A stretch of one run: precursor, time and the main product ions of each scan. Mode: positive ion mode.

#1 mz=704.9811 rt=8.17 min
(87.0489, 2676)
(99.0845, 2318)
(103.0434, 2371)
(108.0909, 2666)
(117.0959, 10000)
(157.1263, 3147)
(175.1374, 7666)
(186.1276, 2644)
(233.1756, 4858)
(389.2512, 2228)
(405.2124, 2350)
(447.2938, 2935)
(463.2547, 2493)
(579.3369, 3289)
(637.3774, 4119)
(678.4565, 2423)
(695.4203, 3748)
(701.4733, 3152)

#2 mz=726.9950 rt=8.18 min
(87.0492, 2603)
(99.0849, 2185)
(103.0432, 2126)
(115.0810, 2095)
(117.0957, 7705)
(157.1097, 2019)
(157.1248, 1992)
(175.1359, 6152)
(233.1797, 2454)
(389.2512, 2113)
(391.1970, 2333)
(507.2811, 1799)
(623.3638, 1741)
(681.4072, 2028)
(722.9819, 2494)
(723.4855, 10000)
(723.9879, 4890)
(724.4825, 2019)

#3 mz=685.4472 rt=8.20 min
(103.0434, 277)
(117.0955, 645)
(157.1085, 265)
(175.1362, 444)
(186.1293, 232)
(233.1777, 226)
(331.2143, 206)
(361.1861, 284)
(371.2439, 188)
(389.2550, 307)
(419.2274, 255)
(447.2957, 275)
(477.2678, 230)
(535.3093, 273)
(593.3519, 296)
(651.3918, 323)
(656.4418, 188)
(685.4455, 10000)

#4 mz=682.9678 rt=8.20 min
(99.0856, 2440)
(103.0437, 2842)
(115.0790, 2161)
(117.0953, 10000)
(157.1102, 2181)
(157.1268, 3721)
(175.1368, 7969)
(233.1792, 3223)
(313.2001, 2130)
(361.1855, 2776)
(389.2563, 2491)
(419.2245, 2805)
(447.2937, 2588)
(477.2667, 2196)
(535.3148, 2659)
(593.3513, 3411)
(651.3945, 4490)
(679.4617, 2400)

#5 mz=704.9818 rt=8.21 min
(99.0857, 3000)
(103.0428, 2076)
(117.0950, 10000)
(131.0746, 2451)
(157.1258, 2150)
(163.1001, 1888)
(175.1362, 6958)
(233.1774, 3423)
(347.1705, 2284)
(389.2538, 1909)
(405.2116, 2144)
(447.2879, 1775)
(463.2523, 2478)
(579.3386, 2625)
(637.3788, 2927)
(695.4162, 2418)
(701.4708, 9717)
(701.9712, 7583)

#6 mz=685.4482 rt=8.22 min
(103.0425, 242)
(108.0896, 169)
(117.0952, 694)
(147.0705, 157)
(157.1084, 155)
(175.1364, 429)
(186.1276, 327)
(233.1769, 236)
(331.2146, 197)
(361.1835, 256)
(389.2490, 273)
(419.2286, 285)
(447.2944, 205)
(477.2662, 245)
(535.3072, 260)
(593.3520, 314)
(651.3920, 386)
(685.4448, 10000)

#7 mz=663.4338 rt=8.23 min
(99.0846, 136)
(103.0441, 223)
(115.0796, 140)
(117.0953, 515)
(157.1252, 143)
(175.1369, 415)
(186.1276, 172)
(233.1779, 199)
(313.1999, 197)
(375.1996, 254)
(389.2509, 290)
(433.2419, 207)
(491.2823, 308)
(549.3254, 281)
(607.3656, 252)
(634.4276, 155)
(661.4662, 158)
(663.4315, 10000)

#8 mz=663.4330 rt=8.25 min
(103.0433, 249)
(117.0956, 545)
(157.1061, 157)
(157.1270, 177)
(175.1353, 465)
(186.1269, 190)
(233.1798, 156)
(375.1993, 166)
(389.2499, 136)
(433.2432, 246)
(447.2907, 240)
(491.2820, 305)
(549.3289, 298)
(607.3665, 222)
(634.4291, 143)
(660.4383, 142)
(661.4683, 174)
(663.4307, 10000)

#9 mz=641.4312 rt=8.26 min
(87.0494, 3149)
(99.0860, 3671)
(117.0597, 3348)
(117.0947, 10000)
(157.1264, 3334)
(175.1368, 8572)
(233.1777, 3840)
(313.1986, 3242)
(331.2100, 3272)
(389.2573, 3579)
(447.2565, 2964)
(447.2953, 3440)
(505.3036, 3119)
(563.3407, 3226)
(581.3871, 4806)
(581.7200, 2948)
(612.4171, 3579)
(621.3805, 3732)

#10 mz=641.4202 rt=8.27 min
(99.0864, 203)
(117.0585, 277)
(117.0957, 610)
(157.1252, 171)
(175.1362, 462)
(233.1782, 234)
(313.1970, 166)
(331.1750, 176)
(331.2161, 210)
(389.2139, 210)
(389.2491, 285)
(447.2619, 341)
(505.3051, 223)
(563.3471, 229)
(612.4171, 424)
(612.9219, 268)
(621.3754, 265)
(641.4183, 10000)

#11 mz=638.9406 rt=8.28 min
(99.0870, 3586)
(108.0877, 2410)
(115.0800, 3643)
(117.0950, 10000)
(157.1252, 3291)
(175.1351, 8301)
(233.1773, 4399)
(331.1735, 2330)
(331.2101, 2172)
(389.2138, 4614)
(389.2529, 3406)
(447.2586, 3994)
(505.2981, 4209)
(563.3408, 2771)
(612.4202, 6118)
(621.3853, 3303)
(635.4177, 2861)
(636.4116, 2104)

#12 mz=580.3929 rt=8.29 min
(89.0653, 2255)
(115.0791, 2241)
(117.0955, 3193)
(133.0914, 2954)
(166.0940, 2534)
(177.1140, 2185)
(313.2021, 4299)
(331.2134, 3193)
(371.2429, 2479)
(389.2525, 10000)
(447.2976, 6206)
(448.2976, 3838)
(481.2648, 3291)
(505.3351, 3909)
(513.3156, 2101)
(539.3083, 2437)
(571.3571, 2129)
(578.3438, 2129)

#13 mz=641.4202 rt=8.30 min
(117.0588, 206)
(117.0955, 614)
(157.1263, 141)
(175.1362, 324)
(186.1277, 156)
(233.1779, 175)
(313.2008, 196)
(331.1778, 172)
(389.2164, 249)
(389.2520, 281)
(447.2581, 366)
(505.2995, 328)
(563.3456, 296)
(612.4175, 512)
(612.9177, 253)
(613.4204, 188)
(621.3820, 182)
(641.4193, 10000)

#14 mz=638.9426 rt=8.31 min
(99.0854, 2751)
(117.0597, 2937)
(117.0959, 8638)
(157.1280, 2357)
(175.1375, 10000)
(186.1261, 2458)
(233.1778, 2189)
(331.2116, 2172)
(389.2181, 3047)
(389.2549, 3064)
(447.2580, 4099)
(447.2920, 3157)
(505.2992, 4900)
(563.3444, 5674)
(612.4156, 6396)
(612.9182, 3721)
(621.3853, 3057)
(635.7401, 2576)

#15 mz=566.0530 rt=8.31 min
(87.0484, 4229)
(99.0859, 7251)
(117.0953, 8823)
(133.0898, 4622)
(144.0813, 5015)
(175.1369, 6738)
(313.1997, 4773)
(331.2092, 4048)
(371.2438, 7705)
(389.2516, 9971)
(437.2419, 6104)
(447.2950, 10000)
(462.2785, 6616)
(495.2774, 4470)
(505.3351, 6675)
(553.3204, 8521)
(561.3607, 4380)
(563.3796, 7827)

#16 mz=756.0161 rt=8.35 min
(115.0798, 2507)
(117.0952, 10000)
(157.1076, 2000)
(157.1265, 2610)
(175.1366, 6890)
(186.1272, 2922)
(233.1790, 3914)
(333.1529, 2059)
(389.2531, 3132)
(391.1949, 2025)
(447.2949, 2499)
(449.2364, 1909)
(507.2792, 2008)
(565.3260, 1863)
(681.4070, 1888)
(739.4476, 2148)
(752.5009, 4473)
(753.0096, 3132)

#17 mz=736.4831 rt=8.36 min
(99.0857, 211)
(103.0426, 250)
(117.0948, 803)
(157.1071, 250)
(157.1248, 326)
(175.1366, 545)
(186.1287, 327)
(233.1770, 396)
(313.2003, 264)
(389.2513, 513)
(405.2093, 347)
(447.2933, 317)
(463.2495, 224)
(521.2985, 285)
(579.3373, 250)
(637.3748, 289)
(695.4193, 414)
(736.4772, 10000)

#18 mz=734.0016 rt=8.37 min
(99.0848, 2203)
(103.0434, 4500)
(115.0792, 2581)
(117.0956, 8213)
(157.1081, 2590)
(157.1247, 2820)
(175.1369, 10000)
(186.1262, 3347)
(233.1774, 4001)
(347.1692, 2468)
(389.2520, 2966)
(405.2098, 2445)
(447.2960, 2893)
(521.2949, 2454)
(579.3330, 2450)
(637.3749, 2603)
(695.4194, 3230)
(730.4896, 5200)

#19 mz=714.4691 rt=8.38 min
(103.0440, 291)
(117.0950, 732)
(157.1071, 319)
(175.1364, 559)
(186.1277, 356)
(233.1782, 287)
(313.1996, 242)
(331.2110, 172)
(361.1849, 213)
(389.2509, 304)
(419.2262, 275)
(447.2952, 265)
(477.2692, 326)
(535.3077, 325)
(593.3520, 260)
(651.3902, 296)
(709.4318, 340)
(714.4643, 10000)

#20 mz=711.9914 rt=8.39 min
(99.0847, 3945)
(103.0437, 2484)
(115.0803, 2181)
(117.0947, 10000)
(157.1098, 2195)
(157.1263, 3455)
(175.1360, 8027)
(233.1764, 3149)
(313.2001, 2200)
(361.1843, 2700)
(389.2533, 3525)
(419.2238, 3491)
(447.2902, 2712)
(477.2629, 2705)
(535.3085, 3223)
(651.3904, 3354)
(708.4761, 2319)
(709.4346, 3970)

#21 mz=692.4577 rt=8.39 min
(103.0438, 195)
(115.0796, 208)
(117.0953, 704)
(157.1064, 281)
(157.1260, 212)
(175.1364, 425)
(186.1282, 270)
(233.1791, 238)
(375.1967, 218)
(389.2537, 314)
(433.2444, 240)
(447.2931, 316)
(491.2805, 322)
(549.3277, 211)
(607.3652, 273)
(663.4519, 194)
(665.4081, 349)
(692.4517, 10000)

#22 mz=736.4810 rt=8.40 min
(103.0436, 496)
(115.0800, 322)
(117.0952, 851)
(157.1064, 335)
(157.1248, 298)
(175.1363, 897)
(186.1270, 413)
(233.1770, 484)
(313.2013, 323)
(347.1686, 341)
(389.2525, 461)
(405.2127, 318)
(447.2943, 386)
(505.3353, 350)
(521.2914, 279)
(579.3387, 312)
(695.4194, 498)
(736.4787, 10000)

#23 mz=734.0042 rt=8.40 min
(99.0851, 1968)
(103.0433, 2612)
(115.0797, 2600)
(117.0945, 10000)
(157.1059, 2764)
(157.1268, 2961)
(175.1362, 8906)
(233.1787, 3472)
(389.2494, 2952)
(447.2950, 2781)
(463.2494, 1885)
(521.2921, 2347)
(579.3350, 2389)
(637.3778, 2330)
(695.4163, 2465)
(729.9930, 2612)
(730.4905, 9648)
(730.9991, 3215)

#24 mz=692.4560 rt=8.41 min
(103.0432, 251)
(117.0956, 723)
(157.1083, 180)
(157.1251, 218)
(175.1360, 459)
(186.1269, 187)
(233.1764, 249)
(313.2011, 176)
(375.1988, 240)
(389.2515, 279)
(433.2428, 307)
(447.2927, 267)
(491.2838, 262)
(549.3231, 342)
(607.3673, 240)
(663.4493, 212)
(665.4125, 324)
(692.4519, 10000)

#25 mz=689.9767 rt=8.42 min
(103.0442, 2625)
(108.0892, 1836)
(115.0801, 2211)
(117.0955, 10000)
(157.1086, 1993)
(157.1256, 2493)
(175.1369, 8481)
(233.1790, 3542)
(331.2127, 2335)
(389.2527, 3921)
(433.2443, 2585)
(447.2928, 3020)
(491.2815, 2113)
(549.3273, 3374)
(607.3685, 2488)
(663.4551, 2118)
(665.4073, 3850)
(686.4674, 2233)

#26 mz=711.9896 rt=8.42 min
(103.0443, 2683)
(115.0805, 2517)
(117.0950, 10000)
(157.1252, 2695)
(175.1369, 6548)
(186.1290, 3264)
(233.1770, 3232)
(331.2069, 2218)
(389.2515, 2529)
(447.2920, 2561)
(477.2717, 2441)
(593.3456, 2192)
(708.4788, 6172)
(708.7866, 4392)
(708.9787, 3855)
(709.1243, 4753)
(709.4503, 4563)
(709.7924, 2327)

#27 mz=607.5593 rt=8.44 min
(109.1059, 987)
(121.1055, 688)
(123.1209, 845)
(135.1209, 1078)
(149.1367, 1229)
(163.1516, 942)
(179.1830, 801)
(189.1667, 1240)
(191.1828, 718)
(203.1831, 1274)
(205.1984, 955)
(217.1985, 1155)
(243.2132, 944)
(257.2289, 1282)
(259.2442, 764)
(285.2606, 1436)
(369.3538, 10000)
(370.3571, 3337)

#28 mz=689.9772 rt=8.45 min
(103.0436, 2988)
(108.0905, 2437)
(115.0803, 3098)
(117.0956, 10000)
(157.1259, 2810)
(161.0856, 2224)
(175.1361, 7563)
(233.1774, 4407)
(375.1974, 2454)
(389.2538, 3293)
(433.2446, 2437)
(447.2910, 3276)
(491.2838, 2496)
(549.3234, 2258)
(607.3619, 2275)
(665.4074, 2996)
(686.4640, 3889)
(686.9694, 3040)

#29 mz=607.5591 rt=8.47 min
(95.0904, 834)
(109.1054, 1091)
(121.1049, 823)
(123.1208, 986)
(135.1209, 1242)
(137.1363, 916)
(149.1362, 1550)
(163.1522, 1298)
(179.1833, 1038)
(189.1677, 1484)
(203.1825, 1508)
(205.1988, 1128)
(217.1988, 1019)
(243.2132, 1031)
(257.2294, 1176)
(285.2600, 1339)
(369.3539, 10000)
(370.3573, 3535)

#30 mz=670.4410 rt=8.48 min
(99.0853, 251)
(115.0806, 228)
(117.0589, 199)
(117.0949, 551)
(157.1093, 210)
(175.1358, 605)
(186.1262, 290)
(233.1761, 323)
(313.2010, 256)
(331.2097, 203)
(389.2187, 408)
(389.2538, 339)
(447.2599, 445)
(447.2900, 395)
(563.3414, 250)
(621.3871, 206)
(641.4385, 298)
(670.4392, 10000)

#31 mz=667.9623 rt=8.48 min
(117.0955, 10000)
(157.1090, 1958)
(157.1277, 2952)
(175.1374, 5688)
(186.1264, 2057)
(233.1785, 3879)
(313.1965, 2290)
(389.2177, 2683)
(389.2547, 2247)
(447.2583, 4758)
(505.3002, 3469)
(563.3469, 2744)
(621.3829, 2443)
(641.4354, 1976)
(664.7596, 5962)
(665.0991, 8564)
(665.4344, 4795)
(665.7740, 3179)

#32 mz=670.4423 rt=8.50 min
(117.0581, 332)
(117.0956, 621)
(157.1079, 229)
(175.1371, 468)
(186.1262, 240)
(233.1781, 320)
(313.2017, 222)
(389.2200, 354)
(389.2519, 386)
(447.2608, 422)
(447.2930, 256)
(505.2992, 254)
(505.3341, 209)
(563.3450, 276)
(621.3829, 352)
(641.4354, 331)
(641.9351, 258)
(670.4393, 10000)

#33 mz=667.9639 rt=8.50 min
(117.0598, 3530)
(117.0951, 6660)
(157.1256, 2632)
(175.1365, 6113)
(233.1766, 2659)
(313.1996, 2632)
(389.2229, 3013)
(389.2517, 3562)
(447.2541, 4585)
(447.2923, 3169)
(505.3063, 2756)
(621.3781, 2413)
(641.4336, 3660)
(641.9336, 3105)
(664.7640, 8521)
(665.0977, 10000)
(665.4323, 6333)
(665.7660, 2544)

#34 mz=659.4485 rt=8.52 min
(87.0491, 2139)
(89.0651, 2228)
(99.0843, 1898)
(115.0771, 2771)
(117.0568, 3174)
(117.0949, 10000)
(133.0897, 2371)
(157.1253, 3201)
(175.1358, 5508)
(233.1795, 2424)
(389.2141, 2673)
(389.2498, 3013)
(447.2596, 3645)
(505.2993, 3682)
(563.3447, 2646)
(607.4056, 1854)
(621.3746, 3271)
(656.0692, 1943)

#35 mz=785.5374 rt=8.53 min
(99.0851, 2532)
(103.0431, 2007)
(115.0787, 2827)
(117.0956, 10000)
(157.1270, 2627)
(175.1358, 8975)
(186.1262, 2739)
(233.1777, 4241)
(313.2008, 1859)
(389.2536, 2778)
(447.2940, 2534)
(449.2375, 2117)
(505.3347, 2284)
(507.2805, 2159)
(565.3202, 2151)
(623.3638, 2646)
(681.4000, 2981)
(739.4418, 3660)

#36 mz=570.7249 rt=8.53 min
(115.0796, 2615)
(117.0942, 10000)
(133.0903, 3125)
(175.1373, 4094)
(233.1785, 2532)
(313.2015, 3694)
(331.2096, 4302)
(371.2418, 2172)
(389.2538, 5615)
(393.2139, 2917)
(440.2595, 2434)
(447.2955, 5962)
(451.2548, 2185)
(505.3318, 4536)
(509.2932, 2683)
(563.3704, 2585)
(567.3395, 6641)
(568.3437, 2781)

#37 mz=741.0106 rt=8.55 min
(99.0855, 2681)
(103.0442, 3269)
(115.0796, 3040)
(117.0952, 10000)
(157.1090, 2295)
(157.1262, 3967)
(175.1361, 9546)
(186.1282, 2744)
(233.1769, 3657)
(361.1851, 2123)
(389.2513, 3357)
(419.2257, 2661)
(447.2960, 4165)
(477.2703, 2888)
(505.3347, 2435)
(535.3103, 2385)
(651.3948, 2593)
(709.4321, 2454)

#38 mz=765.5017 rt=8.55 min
(103.0427, 245)
(117.0953, 1035)
(157.1069, 354)
(157.1253, 356)
(175.1366, 673)
(186.1278, 401)
(233.1777, 386)
(331.2111, 241)
(347.1700, 300)
(389.2534, 443)
(405.2133, 294)
(447.2931, 359)
(521.2941, 241)
(579.3380, 326)
(637.3787, 365)
(695.4187, 398)
(753.4611, 375)
(765.4994, 10000)

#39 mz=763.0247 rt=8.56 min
(99.0851, 2598)
(103.0428, 2993)
(117.0945, 10000)
(157.1068, 3328)
(157.1252, 3406)
(175.1363, 9082)
(186.1278, 3545)
(233.1782, 5068)
(347.1682, 2134)
(389.2504, 3667)
(447.2943, 2445)
(463.2548, 2167)
(521.2922, 2065)
(579.3347, 2053)
(637.3792, 2424)
(695.4172, 2969)
(753.4595, 2949)
(759.5137, 3235)

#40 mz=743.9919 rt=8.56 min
(99.0847, 428)
(117.0949, 885)
(157.1075, 434)
(157.1237, 309)
(175.1363, 698)
(186.1270, 556)
(233.1773, 414)
(361.1844, 295)
(389.2541, 464)
(419.2274, 390)
(447.2941, 522)
(477.2698, 308)
(505.3362, 462)
(535.3083, 374)
(593.3490, 377)
(651.3925, 441)
(709.4360, 508)
(743.9883, 10000)

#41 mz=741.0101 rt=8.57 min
(99.0848, 3350)
(103.0432, 4536)
(115.0807, 3047)
(117.0951, 10000)
(157.1252, 2744)
(175.1366, 8979)
(186.1274, 2568)
(233.1784, 4146)
(313.2010, 2688)
(389.2520, 3989)
(419.2253, 3093)
(447.2934, 3274)
(477.2654, 2856)
(505.3352, 2764)
(535.3138, 2380)
(593.3505, 2261)
(651.3900, 2708)
(709.4343, 3350)

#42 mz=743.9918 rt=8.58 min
(117.0951, 825)
(157.1069, 431)
(175.1372, 813)
(186.1282, 584)
(233.1767, 455)
(313.1997, 338)
(331.2132, 380)
(361.1855, 330)
(389.2527, 610)
(447.2931, 408)
(477.2669, 303)
(505.3324, 388)
(535.3112, 335)
(563.3774, 330)
(593.3537, 479)
(651.3931, 598)
(709.4368, 415)
(743.9881, 10000)

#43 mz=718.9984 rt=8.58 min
(87.0484, 2284)
(103.0434, 3521)
(108.0897, 2482)
(117.0949, 10000)
(157.1256, 4548)
(161.0843, 1830)
(175.1362, 8691)
(186.1277, 3115)
(233.1787, 3101)
(331.2109, 1782)
(389.2535, 3367)
(433.2414, 3208)
(447.2939, 3230)
(491.2852, 2732)
(505.3308, 1945)
(549.3233, 3005)
(607.3670, 3032)
(665.4098, 2468)

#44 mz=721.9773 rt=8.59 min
(99.0844, 305)
(103.0435, 332)
(115.0798, 317)
(117.0949, 935)
(157.1068, 463)
(157.1255, 353)
(175.1368, 788)
(186.1275, 405)
(233.1778, 417)
(375.1991, 373)
(389.2525, 511)
(433.2429, 466)
(447.2947, 403)
(491.2861, 316)
(549.3273, 312)
(607.3690, 483)
(665.4090, 597)
(721.9739, 10000)

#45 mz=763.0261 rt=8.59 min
(99.0848, 1837)
(115.0800, 2080)
(117.0949, 5840)
(157.1238, 1989)
(175.1359, 4246)
(186.1264, 1375)
(233.1770, 3000)
(291.2193, 1584)
(389.2538, 2300)
(447.2961, 1984)
(463.2523, 1727)
(637.3757, 1508)
(695.4218, 2190)
(753.4568, 1919)
(759.0169, 3491)
(759.5118, 10000)
(760.0124, 4658)
(760.5168, 1603)

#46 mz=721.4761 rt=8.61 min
(99.0849, 271)
(103.0437, 345)
(115.0800, 247)
(117.0949, 819)
(157.1070, 367)
(175.1370, 553)
(186.1270, 404)
(233.1784, 308)
(375.2004, 284)
(389.2557, 385)
(433.2432, 332)
(447.2922, 271)
(491.2860, 359)
(505.3372, 276)
(549.3261, 299)
(607.3690, 287)
(665.4065, 400)
(721.4737, 10000)

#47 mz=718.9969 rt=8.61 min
(87.0487, 3179)
(103.0433, 5308)
(115.0813, 2317)
(117.0947, 10000)
(157.1265, 5371)
(161.0837, 3037)
(175.1363, 8340)
(233.1783, 4497)
(375.1987, 3486)
(389.2528, 4761)
(433.2416, 3254)
(447.2921, 5098)
(491.2825, 3162)
(505.3373, 2969)
(549.3262, 3281)
(607.3625, 3464)
(665.4085, 4961)
(715.4755, 2203)

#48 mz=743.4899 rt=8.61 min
(99.0848, 359)
(115.0802, 396)
(117.0955, 1185)
(157.1072, 346)
(157.1269, 284)
(175.1374, 1088)
(186.1296, 623)
(215.1494, 392)
(233.1768, 815)
(389.2534, 684)
(447.2932, 560)
(505.3362, 406)
(563.3796, 321)
(593.3500, 344)
(621.4179, 298)
(651.3912, 363)
(709.4421, 294)
(743.4868, 10000)

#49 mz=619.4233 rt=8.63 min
(87.0485, 3159)
(99.0849, 2666)
(117.0947, 10000)
(133.0894, 3413)
(157.1248, 3142)
(175.1367, 4973)
(177.1158, 2888)
(233.1769, 3174)
(313.2017, 3071)
(331.2112, 3325)
(371.2409, 2554)
(389.2527, 5186)
(447.2929, 3660)
(505.3329, 3674)
(539.3038, 2522)
(542.3339, 3245)
(563.3763, 2443)
(597.3467, 3987)

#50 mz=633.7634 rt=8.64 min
(89.0645, 3052)
(108.0893, 2786)
(117.0957, 10000)
(133.0898, 3425)
(157.1275, 2827)
(175.1368, 6665)
(233.1765, 3440)
(313.2014, 5347)
(331.2124, 3318)
(389.2530, 9800)
(447.2958, 9800)
(448.2974, 3318)
(505.3366, 9443)
(506.3434, 3384)
(525.2927, 2396)
(563.3762, 6294)
(583.3306, 2380)
(621.4213, 5298)

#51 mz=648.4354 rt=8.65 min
(99.0845, 481)
(117.0950, 854)
(175.1364, 1232)
(233.1776, 587)
(389.2531, 698)
(403.2323, 762)
(447.2943, 499)
(505.3404, 693)
(563.3753, 472)
(612.4134, 2749)
(612.9142, 1744)
(613.4261, 1133)
(621.4198, 543)
(644.7416, 510)
(645.0816, 947)
(645.4140, 1027)
(645.7436, 594)
(648.4259, 10000)

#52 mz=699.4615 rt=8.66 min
(115.0791, 245)
(117.0587, 288)
(117.0948, 864)
(133.0891, 243)
(157.1248, 261)
(175.1366, 544)
(233.1755, 284)
(389.2163, 374)
(389.2419, 314)
(447.2630, 398)
(505.3068, 321)
(563.3499, 319)
(621.3835, 369)
(670.4557, 330)
(670.9562, 217)
(679.4276, 325)
(697.4301, 201)
(699.4596, 10000)

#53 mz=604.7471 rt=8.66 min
(89.0650, 3628)
(99.0854, 3726)
(117.0954, 10000)
(133.0894, 3618)
(157.1240, 3503)
(175.1365, 6938)
(177.1158, 3369)
(313.1996, 4128)
(369.3525, 5757)
(371.2425, 3726)
(389.2494, 8584)
(404.2377, 3484)
(437.2374, 5264)
(447.2896, 7969)
(495.2772, 4600)
(505.3337, 6680)
(553.3178, 3811)
(563.3761, 3782)

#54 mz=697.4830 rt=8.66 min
(99.0842, 2976)
(115.0794, 2651)
(117.0953, 10000)
(133.0903, 3010)
(157.1237, 2163)
(175.1364, 7114)
(233.1779, 3606)
(313.2024, 2834)
(331.2097, 2229)
(389.2190, 3191)
(389.2511, 3066)
(447.2578, 4434)
(447.2926, 4377)
(505.3007, 3857)
(563.3398, 3564)
(621.3897, 2310)
(670.4612, 3511)
(679.4233, 4146)

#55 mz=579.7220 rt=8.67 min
(87.0480, 1070)
(117.0944, 4319)
(133.0894, 1209)
(175.1362, 1577)
(313.1987, 2018)
(331.2094, 1137)
(363.1671, 1209)
(389.2544, 2576)
(393.2133, 957)
(429.2792, 872)
(447.2917, 2678)
(505.3370, 1501)
(567.3377, 1101)
(576.7114, 10000)
(577.0463, 8799)
(577.2801, 899)
(577.3776, 6357)
(577.7130, 2517)

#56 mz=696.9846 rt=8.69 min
(99.0847, 3130)
(117.0595, 2725)
(117.0948, 10000)
(133.0905, 2788)
(157.1270, 3040)
(175.1360, 8066)
(233.1759, 5459)
(331.2107, 2771)
(389.2172, 4131)
(389.2487, 3865)
(447.2577, 3892)
(447.2928, 3665)
(505.3001, 2961)
(563.3389, 4158)
(621.3851, 4236)
(670.4616, 3057)
(679.4222, 3142)
(693.4631, 2788)

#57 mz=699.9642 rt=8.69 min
(115.0801, 344)
(117.0592, 320)
(117.0950, 850)
(157.1073, 330)
(175.1357, 674)
(186.1266, 347)
(233.1778, 377)
(389.2175, 452)
(389.2511, 546)
(447.2593, 544)
(447.2945, 597)
(505.3078, 487)
(563.3351, 321)
(621.3864, 403)
(670.4579, 539)
(670.9630, 361)
(679.4230, 521)
(699.9612, 10000)

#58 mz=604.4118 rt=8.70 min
(99.0856, 4331)
(117.0956, 9683)
(133.0898, 4136)
(175.1366, 10000)
(233.1770, 3596)
(313.2007, 3484)
(331.2120, 5605)
(371.2386, 3215)
(389.2530, 9805)
(437.2392, 5200)
(447.2932, 9287)
(462.2791, 3079)
(495.2764, 3118)
(505.3314, 5352)
(553.3229, 5093)
(563.3767, 5498)
(601.0507, 3657)
(601.3878, 3816)

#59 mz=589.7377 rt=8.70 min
(99.0856, 3071)
(117.0953, 8389)
(133.0895, 3875)
(157.1264, 3430)
(175.1365, 4087)
(233.1760, 5044)
(313.1988, 4539)
(331.2065, 5454)
(389.2524, 10000)
(393.2106, 4565)
(429.2806, 3413)
(447.2934, 9692)
(451.2524, 3047)
(505.3311, 4744)
(509.2935, 3123)
(527.3277, 2952)
(563.3766, 3994)
(567.3355, 3960)

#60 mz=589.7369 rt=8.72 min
(115.0802, 3411)
(117.0954, 10000)
(133.0899, 3140)
(157.1255, 2888)
(175.1368, 6714)
(313.2018, 5679)
(331.2064, 3953)
(371.2387, 2888)
(389.2536, 9351)
(393.2068, 4292)
(447.2940, 8159)
(498.3076, 2947)
(505.3350, 6523)
(509.2943, 3159)
(563.3771, 4070)
(567.3376, 5728)
(586.3768, 2859)
(587.5446, 4089)

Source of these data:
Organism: Mus musculus
Acquired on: impact
Sample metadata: material: feces; health: healthy; time: day 14 post-infection; latitude and longitude as deposited: 32.84 N, 117.26 W; extract: 50% methanol; infection phase: post; method: LC-MS C18 positive ESI, maXis Impact; treatment: uninfected control
